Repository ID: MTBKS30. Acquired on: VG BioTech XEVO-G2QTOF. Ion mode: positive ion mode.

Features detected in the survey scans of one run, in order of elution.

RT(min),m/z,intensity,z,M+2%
8.04,163.034,1.6e2,-,-
8.04,163.043,1.4e2,-,-
8.04,128.106,1.3e2,-,-
8.04,90.504,2.9e2,-,-
8.05,111.522,4.0e2,-,-
8.05,91.505,1.6e2,-,-
8.05,111.519,2.6e2,-,-
8.06,91.500,1.3e2,-,-
8.06,281.242,2.3e2,-,-
8.08,130.053,1.4e2,-,-
8.08,109.520,1.4e2,-,-
8.08,148.058,1.2e2,-,-
8.11,129.127,3.2e2,-,-
8.11,158.987,2.2e2,-,-
8.11,199.168,1.7e2,-,-
8.11,158.002,1.4e2,-,-
8.11,176.089,1.3e2,-,-
8.11,102.034,1.2e2,-,-
8.11,130.967,1.4e2,-,-
8.11,186.975,1.2e2,-,-
8.12,140.994,2.1e2,-,-
8.12,147.931,1.4e2,-,-
8.12,171.146,1.3e2,-,-
8.12,111.117,1.6e2,-,-
8.12,224.166,1.6e2,-,-
8.12,297.242,1.8e2,-,-
8.13,131.532,1.8e2,-,-
8.13,186.987,1.3e2,-,-
8.13,472.313,1.2e2,-,-
8.13,139.987,3.7e2,-,-
8.13,437.261,2.7e2,-,-
8.13,169.085,1.4e2,-,-
8.13,251.195,1.3e2,-,-
8.14,269.190,2.3e2,-,-
8.14,211.168,1.4e2,-,-
8.14,437.279,2.0e2,-,-
8.14,283.164,2.3e2,-,-
8.14,514.312,1.8e2,-,-
8.14,148.062,1.6e2,-,-
8.14,470.289,1.5e2,-,-
8.14,176.093,1.5e2,-,-
8.15,110.019,2.4e2,-,-
8.15,142.123,1.5e2,-,-
8.15,141.981,1.4e2,-,-
8.15,454.259,1.3e2,-,-
8.15,223.992,1.2e2,-,-
8.15,111.521,2.9e2,-,-
8.15,169.977,1.4e2,-,-
8.15,149.931,1.4e2,-,-
8.16,453.266,3.8e2,-,-
8.16,491.228,2.8e2,-,-
8.16,498.320,2.6e2,-,-
8.16,419.262,1.7e2,-,-
8.16,283.171,2.9e2,-,-
8.16,435.248,2.3e2,-,-
8.16,227.199,1.3e2,-,-
8.16,163.038,3.3e2,-,-
8.16,435.259,2.8e2,-,-
8.17,156.991,1.8e2,-,-
8.17,186.980,2.7e2,-,-
8.17,279.230,2.0e2,-,-
8.17,449.220,1.2e2,-,-
8.18,265.155,2.4e2,-,-
8.18,514.317,2.1e2,-,-
8.18,147.928,1.8e2,-,-
8.18,486.285,2.1e2,-,-
8.18,112.518,3.0e2,-,-
8.18,453.259,2.3e2,-,-
8.18,251.135,1.2e2,-,-
8.19,525.237,1.2e2,-,-
8.20,491.219,1.4e2,-,-
8.20,142.125,1.3e2,-,-
8.20,325.236,3.1e2,-,-
8.20,94.045,1.4e2,-,-
8.20,140.997,1.3e2,-,-
8.20,186.956,1.6e2,-,-
8.20,141.979,1.6e2,-,-
8.20,142.120,1.4e2,-,-
8.21,153.124,1.6e2,-,-
8.21,169.976,1.7e2,-,-
8.21,176.087,1.2e2,-,-
8.22,131.530,1.3e2,-,-
8.22,223.988,1.7e2,-,-
8.22,148.063,1.6e2,-,-
8.22,213.185,1.5e2,-,-
8.23,283.162,1.4e2,-,-
8.23,269.210,1.3e2,-,-
8.24,91.503,2.0e2,-,-
8.24,141.986,1.8e2,-,-
8.24,90.500,1.6e2,-,-
8.24,190.954,1.4e2,-,-
8.24,171.144,1.4e2,-,-
8.24,227.198,1.4e2,-,-
8.25,110.021,3.7e2,-,-
8.25,267.180,2.0e2,-,-
8.25,130.049,1.6e2,-,-
8.25,437.268,1.3e2,-,-
8.25,112.516,2.7e2,-,-
8.25,297.237,1.5e2,-,-
8.25,149.131,1.4e2,-,-
8.25,141.981,1.4e2,-,-
8.26,94.043,1.8e2,-,-
8.26,147.929,1.5e2,-,-
8.26,131.534,1.5e2,-,-
8.26,141.956,1.3e2,-,-
8.28,267.173,2.0e2,-,-
8.28,171.100,2.9e2,-,-
8.28,279.231,2.4e2,-,-
8.28,143.956,2.1e2,-,-
8.28,227.203,1.5e2,-,-
8.29,158.962,3.4e2,-,-
8.29,160.096,2.0e2,-,-
8.29,199.168,1.8e2,-,-
8.29,293.207,1.7e2,-,-
8.29,140.993,1.3e2,-,-
8.29,281.251,3.0e2,-,-
8.29,213.185,1.5e2,-,-
8.29,511.246,1.5e2,-,-
8.30,110.017,2.1e2,-,-
8.30,297.244,1.2e2,-,-
8.30,295.220,1.7e2,-,-
8.31,111.115,3.2e2,-,-
8.31,251.199,2.1e2,-,-
8.31,148.061,1.2e2,-,-
8.31,111.118,4.0e2,-,-
8.31,142.123,2.7e2,-,-
8.31,186.982,1.9e2,-,-
8.31,188.956,1.9e2,-,-
8.32,199.170,2.7e2,-,-
8.32,171.146,1.7e2,-,-
8.32,156.992,1.4e2,-,-
8.32,195.995,1.2e2,-,-
8.32,128.105,1.3e2,-,-
8.33,113.017,3.7e2,-,-
8.33,169.085,1.2e2,-,-
8.33,279.225,1.7e2,-,-
8.33,135.119,1.6e2,-,-
8.33,381.086,1.4e2,-,-
8.34,297.238,2.9e2,-,-
8.34,186.976,1.6e2,-,-
8.34,191.179,2.2e2,-,-
8.34,355.106,1.2e2,-,-
8.35,158.003,1.5e2,-,-
8.35,295.226,1.3e2,-,-
8.35,199.172,1.7e2,-,-
8.36,165.983,1.2e2,-,-
8.36,191.176,1.2e2,-,-
8.36,110.021,2.2e2,-,-
8.36,335.197,2.0e2,-,-
8.37,279.230,3.5e2,-,-
8.37,353.262,1.7e2,-,-
8.37,160.092,1.5e2,-,-
8.37,140.992,1.3e2,-,-
8.38,90.502,2.0e2,-,-
8.38,156.992,1.7e2,-,-
8.38,115.964,1.3e2,-,-
8.38,253.215,1.2e2,-,-
8.38,90.506,3.5e2,-,-
8.39,443.316,3.3e2,-,-
8.39,148.061,1.7e2,-,-
8.39,188.959,1.6e2,-,-
8.39,279.241,1.8e2,-,-
8.40,227.200,1.6e2,-,-
8.40,163.035,1.8e2,-,-
8.41,130.047,1.6e2,-,-
8.41,171.153,1.2e2,-,-
8.42,131.532,1.7e2,-,-
8.42,91.503,2.3e2,-,-
8.42,141.982,1.8e2,-,-
8.42,160.096,1.5e2,-,-
8.43,156.992,1.7e2,-,-
8.45,186.985,1.8e2,-,-
8.45,128.949,1.5e2,-,-
8.45,130.051,1.5e2,-,-
8.46,158.961,3.5e2,-,-
8.46,435.258,2.1e2,-,-
8.46,91.500,1.4e2,-,-
8.46,153.129,1.4e2,-,-
8.46,140.998,1.3e2,-,-
8.46,163.040,2.8e2,-,-
8.46,128.107,1.7e2,-,-
8.46,195.994,1.4e2,-,-
8.46,335.198,1.4e2,-,-
8.47,417.243,3.0e2,-,-
8.47,149.929,1.5e2,-,-
8.47,281.256,1.2e2,-,-
8.48,279.237,2.4e2,-,-
8.48,223.986,2.1e2,-,-
8.48,147.929,1.8e2,-,-
8.48,435.246,1.7e2,-,-
8.48,213.183,1.4e2,-,-
8.48,188.959,2.1e2,-,-
8.48,491.219,1.2e2,-,-
8.48,253.217,1.3e2,-,-
8.49,213.148,3.6e2,-,-
8.49,297.239,2.1e2,-,-
8.49,110.019,2.7e2,-,-
8.49,181.122,2.7e2,-,-
8.49,498.321,2.5e2,-,-
8.49,142.122,2.2e2,-,-
8.49,156.989,1.9e2,-,-
8.50,90.501,2.2e2,-,-
8.50,476.279,1.9e2,-,-
8.50,223.991,2.1e2,-,-
8.50,171.147,1.6e2,-,-
8.50,149.927,1.3e2,-,-
8.50,211.165,1.3e2,-,-
8.52,113.019,1.6e2,-,-
8.52,227.199,2.1e2,-,-
8.53,130.051,2.5e2,-,-
8.53,381.078,1.4e2,-,-
8.53,518.326,4.0e2,-,-
8.53,281.245,2.6e2,-,-
8.53,335.205,1.8e2,-,-
8.53,148.061,1.4e2,-,-
8.54,195.992,1.2e2,-,-
8.54,335.199,1.9e2,-,-
8.54,279.222,1.3e2,-,-
8.55,251.198,1.8e2,-,-
8.55,90.510,1.7e2,-,-
8.56,113.014,1.7e2,-,-
8.56,91.505,1.6e2,-,-
8.56,112.516,1.4e2,-,-
8.56,156.989,1.8e2,-,-
8.56,139.988,3.8e2,-,-
8.56,186.982,2.5e2,-,-
8.57,224.167,1.8e2,-,-
8.57,213.179,1.2e2,-,-
8.57,113.018,2.7e2,-,-
8.57,353.280,1.5e2,-,-
8.57,213.148,1.2e2,-,-
8.58,110.023,2.3e2,-,-
8.58,141.982,2.1e2,-,-
8.58,186.954,1.3e2,-,-
8.58,112.519,2.5e2,-,-
8.58,353.266,2.0e2,-,-
8.58,223.991,1.7e2,-,-
8.59,153.130,1.6e2,-,-
8.59,131.534,1.6e2,-,-
8.59,113.015,2.1e2,-,-
8.60,140.994,1.6e2,-,-
8.60,335.194,1.4e2,-,-
8.60,331.176,1.3e2,-,-
8.60,99.513,1.2e2,-,-
8.62,91.503,1.4e2,-,-
8.63,147.928,1.4e2,-,-
8.64,141.985,2.9e2,-,-
8.64,199.165,1.4e2,-,-
8.64,469.256,1.3e2,-,-
8.64,195.995,1.2e2,-,-
8.65,176.091,1.3e2,-,-
8.65,279.229,3.1e2,-,-
8.65,160.095,1.8e2,-,-
8.66,176.095,1.8e2,-,-
8.66,148.060,1.5e2,-,-
8.66,184.978,2.7e2,-,-
8.67,227.204,1.2e2,-,-
8.67,186.978,2.0e2,-,-
8.67,156.992,1.9e2,-,-
8.68,213.183,1.2e2,-,-
8.68,112.519,2.0e2,-,-
8.68,426.321,1.2e2,-,-
8.69,139.989,3.7e2,-,-
8.69,518.337,2.5e2,-,-
8.69,149.929,1.7e2,-,-
8.69,142.124,1.4e2,-,-
8.69,281.251,2.4e2,-,-
8.69,91.505,1.9e2,-,-
8.70,293.212,2.2e2,-,-
8.70,148.063,1.3e2,-,-
8.70,518.323,4.2e2,-,-
8.70,251.197,1.6e2,-,-
8.70,128.109,1.4e2,-,-
8.70,147.931,1.4e2,-,-
8.71,158.964,1.5e2,-,-
8.71,186.982,2.2e2,-,-
8.71,163.036,1.8e2,-,-
8.71,297.247,1.6e2,-,-
8.72,279.235,2.8e2,-,-
8.72,91.501,1.6e2,-,-
8.72,160.098,2.1e2,-,-
8.72,110.021,2.0e2,-,-
8.72,149.927,1.4e2,-,-
8.72,190.958,1.3e2,-,-
8.73,186.977,1.5e2,-,-
8.73,160.981,1.5e2,-,-
8.74,223.986,1.6e2,-,-
8.74,156.987,1.5e2,-,-
8.74,158.965,1.9e2,-,-
8.76,148.062,1.8e2,-,-
8.76,102.034,1.4e2,-,-
8.77,158.958,2.4e2,-,-
8.77,156.995,1.2e2,-,-
8.79,153.129,1.8e2,-,-
8.80,275.199,1.3e2,-,-
8.81,140.992,1.3e2,-,-
8.81,169.084,1.2e2,-,-
8.81,139.987,4.2e2,-,-
8.81,297.239,2.2e2,-,-
8.81,130.049,2.0e2,-,-
8.81,141.987,2.0e2,-,-
8.82,279.230,3.1e2,-,-
8.82,111.519,2.9e2,-,-
8.82,281.244,2.8e2,-,-
8.82,156.987,1.8e2,-,-
8.82,113.013,1.5e2,-,-
8.82,293.213,1.3e2,-,-
8.82,110.021,2.4e2,-,-
8.82,140.995,1.8e2,-,-
8.82,176.092,1.2e2,-,-
8.83,163.038,4.1e2,-,-
8.83,156.992,2.1e2,-,-
8.83,141.981,1.4e2,-,-
8.85,141.984,3.0e2,-,-
8.85,227.203,1.8e2,-,-
8.85,149.930,1.4e2,-,-
8.86,295.229,2.3e2,-,-
8.86,225.187,1.3e2,-,-
8.86,251.140,1.4e2,-,-
8.86,131.531,1.3e2,-,-
8.87,160.097,1.7e2,-,-
8.87,158.959,2.5e2,-,-
8.87,223.989,1.4e2,-,-
8.87,151.037,1.3e2,-,-
8.88,176.092,1.4e2,-,-
8.88,188.960,1.3e2,-,-
8.89,148.059,1.5e2,-,-
8.89,281.240,1.3e2,-,-
8.90,130.051,1.7e2,-,-
8.90,281.249,1.6e2,-,-
8.90,297.245,2.3e2,-,-
8.90,91.500,2.2e2,-,-
8.90,112.519,2.9e2,-,-
8.90,335.199,1.7e2,-,-
8.90,223.983,1.5e2,-,-
8.91,142.122,2.3e2,-,-
8.91,147.930,2.0e2,-,-
8.92,167.995,1.3e2,-,-
8.92,293.211,1.3e2,-,-
8.92,141.982,2.1e2,-,-
8.92,223.989,1.6e2,-,-
8.92,153.125,1.2e2,-,-
8.92,279.232,3.1e2,-,-
8.93,110.018,2.8e2,-,-
8.94,149.931,1.5e2,-,-
8.94,131.533,2.4e2,-,-
8.94,163.042,2.0e2,-,-
8.96,281.247,2.9e2,-,-
8.96,160.095,2.8e2,-,-
8.96,156.990,2.2e2,-,-
8.96,188.956,1.9e2,-,-
8.97,112.519,2.7e2,-,-
8.97,130.048,1.8e2,-,-
8.97,297.244,2.1e2,-,-
8.98,94.043,1.7e2,-,-
8.98,182.959,1.5e2,-,-
8.98,142.127,2.2e2,-,-
8.98,277.216,2.6e2,-,-
8.99,147.931,1.9e2,-,-
8.99,335.192,1.5e2,-,-
9.00,176.089,1.2e2,-,-
9.00,190.956,1.7e2,-,-
9.00,186.981,3.6e2,-,-
9.01,169.978,1.3e2,-,-
9.01,188.959,2.4e2,-,-
9.01,91.503,2.0e2,-,-
9.01,140.994,1.9e2,-,-
9.02,142.120,1.8e2,-,-
9.02,381.077,1.5e2,-,-
9.02,163.042,1.7e2,-,-
9.02,158.960,2.9e2,-,-
9.02,297.244,2.3e2,-,-
9.02,281.242,1.4e2,-,-
9.03,223.989,1.6e2,-,-
9.03,113.015,2.9e2,-,-
9.03,131.536,1.3e2,-,-
9.04,284.909,2.1e2,-,-
9.04,130.050,1.6e2,-,-
9.04,335.197,1.4e2,-,-
9.05,90.505,4.1e2,-,-
9.05,91.505,2.4e2,-,-
9.05,241.214,1.2e2,-,-
9.06,110.020,1.8e2,-,-
9.06,337.266,1.7e2,-,-
9.06,224.162,1.3e2,-,-
9.06,91.502,2.4e2,-,-
9.06,158.962,2.1e2,-,-
9.06,297.241,1.4e2,-,-
9.06,182.960,1.9e2,-,-
9.06,128.106,1.7e2,-,-
9.07,140.994,2.2e2,-,-
9.07,479.293,1.8e2,-,-
9.07,94.043,1.4e2,-,-
9.08,90.507,3.5e2,-,-
9.08,223.984,1.4e2,-,-
9.08,353.209,1.4e2,-,-
9.08,149.928,1.3e2,-,-
9.08,112.521,2.1e2,-,-
9.08,141.982,1.8e2,-,-
9.08,284.337,1.7e2,-,-
